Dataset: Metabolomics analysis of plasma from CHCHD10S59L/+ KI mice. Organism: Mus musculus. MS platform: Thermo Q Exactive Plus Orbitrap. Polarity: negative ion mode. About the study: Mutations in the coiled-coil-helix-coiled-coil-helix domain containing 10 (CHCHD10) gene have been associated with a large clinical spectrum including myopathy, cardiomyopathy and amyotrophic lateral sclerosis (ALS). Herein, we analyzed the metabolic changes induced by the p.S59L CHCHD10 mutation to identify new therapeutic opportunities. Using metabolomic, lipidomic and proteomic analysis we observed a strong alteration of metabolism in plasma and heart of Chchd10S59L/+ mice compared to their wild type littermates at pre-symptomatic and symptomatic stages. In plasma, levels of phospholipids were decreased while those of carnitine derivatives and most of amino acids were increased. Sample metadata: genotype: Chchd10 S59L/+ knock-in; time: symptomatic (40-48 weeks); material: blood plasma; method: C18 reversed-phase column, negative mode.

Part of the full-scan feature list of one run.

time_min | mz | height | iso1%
10.31 | 100.925 | 2.2e5 | -
10.31 | 299.112 | 1.6e5 | -
10.32 | 329.161 | 1.5e5 | -
10.32 | 258.172 | 1.6e5 | -
10.33 | 232.127 | 1.5e5 | -
10.33 | 118.926 | 3.4e5 | -
10.33 | 75.007 | 5.1e5 | -
10.33 | 173.118 | 3.8e5 | 15
10.34 | 333.008 | 2.4e5 | -
10.34 | 359.110 | 1.5e5 | -
10.35 | 291.122 | 6.0e5 | 15
10.35 | 253.145 | 2.9e5 | 14
10.36 | 257.140 | 4.2e5 | 14
10.36 | 389.183 | 2.2e5 | 22
10.36 | 166.050 | 1.8e5 | -
10.37 | 271.156 | 3.0e5 | 16
10.40 | 253.106 | 2.3e5 | 16
10.41 | 251.177 | 1.5e5 | -
10.41 | 273.135 | 7.0e5 | 14
10.41 | 207.012 | 6.1e5 | -
10.41 | 295.117 | 1.5e5 | 19
10.42 | 114.989 | 1.5e5 | -
10.42 | 114.933 | 6.5e5 | -
10.42 | 273.171 | 2.0e5 | 17
10.42 | 229.145 | 1.7e5 | -
10.43 | 242.176 | 3.7e5 | 16
10.43 | 273.044 | 2.0e5 | 16
10.43 | 153.018 | 2.0e5 | -
10.44 | 271.119 | 5.4e5 | 16
10.44 | 317.197 | 3.5e5 | 15
10.44 | 287.024 | 1.4e5 | -
10.44 | 293.101 | 1.4e5 | -
10.45 | 255.122 | 6.6e5 | 15
10.45 | 323.109 | 2.9e5 | -
10.45 | 207.102 | 2.4e5 | -
10.45 | 268.117 | 2.4e5 | 18
10.45 | 313.128 | 1.7e5 | -
10.46 | 259.119 | 5.2e5 | 14
10.46 | 357.193 | 1.5e5 | -
10.46 | 188.137 | 3.3e5 | -
10.47 | 173.118 | 2.5e5 | -
10.47 | 321.133 | 1.4e5 | -
10.48 | 299.151 | 4.6e5 | 18
10.49 | 61.987 | 3.1e5 | -
10.49 | 335.102 | 1.5e5 | -
10.50 | 313.120 | 4.5e5 | 21
10.50 | 285.084 | 1.4e5 | -
10.51 | 153.019 | 1.8e5 | -
10.51 | 289.166 | 2.8e5 | 17
10.53 | 261.171 | 8.1e5 | 14
10.53 | 329.159 | 1.7e5 | -
10.53 | 132.922 | 5.7e5 | -
10.53 | 301.039 | 1.7e5 | -
10.54 | 339.107 | 2.1e5 | 19
10.54 | 239.078 | 2.0e5 | -
10.54 | 360.240 | 1.9e5 | 26
10.55 | 364.136 | 3.0e5 | 16
10.55 | 211.134 | 1.4e5 | -
10.55 | 325.166 | 1.8e5 | 24
10.56 | 179.107 | 3.5e5 | -
10.56 | 266.989 | 2.5e5 | -
10.56 | 229.145 | 1.5e5 | -
10.56 | 421.188 | 1.8e5 | 29
10.56 | 245.080 | 1.7e5 | -
10.56 | 257.140 | 4.7e5 | 14
10.56 | 297.152 | 2.0e5 | -
10.57 | 213.113 | 5.2e5 | -
10.57 | 197.118 | 2.6e5 | 16
10.57 | 403.198 | 1.9e5 | 26
10.57 | 271.156 | 2.7e5 | -
10.57 | 223.096 | 1.6e5 | -
10.59 | 305.138 | 3.8e5 | 18
10.59 | 159.102 | 7.6e5 | 11
10.59 | 369.240 | 7.5e5 | 23
10.59 | 273.135 | 3.6e5 | -
10.60 | 227.090 | 1.7e5 | -
10.60 | 503.214 | 2.6e5 | 29
10.61 | 259.119 | 2.0e5 | -
10.62 | 208.061 | 2.3e5 | -
10.62 | 164.071 | 1.5e5 | -
10.63 | 166.924 | 1.9e5 | -
10.63 | 313.166 | 1.7e5 | 28
10.64 | 276.182 | 1.5e5 | -
10.65 | 258.171 | 5.2e5 | 14
10.65 | 299.151 | 3.3e5 | 15
10.65 | 290.198 | 3.2e5 | 18
10.65 | 199.134 | 2.4e5 | 15
10.65 | 218.982 | 1.4e5 | -
10.66 | 200.129 | 5.3e5 | 14
10.66 | 207.051 | 3.9e5 | -
10.66 | 190.928 | 4.8e5 | -
10.67 | 259.155 | 2.6e5 | -
10.67 | 255.161 | 2.2e5 | 22
10.67 | 117.918 | 6.6e5 | -
10.67 | 132.922 | 5.8e5 | -
10.68 | 309.133 | 7.4e5 | 17
10.68 | 114.989 | 1.7e5 | -
10.68 | 377.120 | 2.2e5 | 20
10.68 | 346.235 | 1.6e5 | -
10.68 | 342.229 | 1.4e5 | -
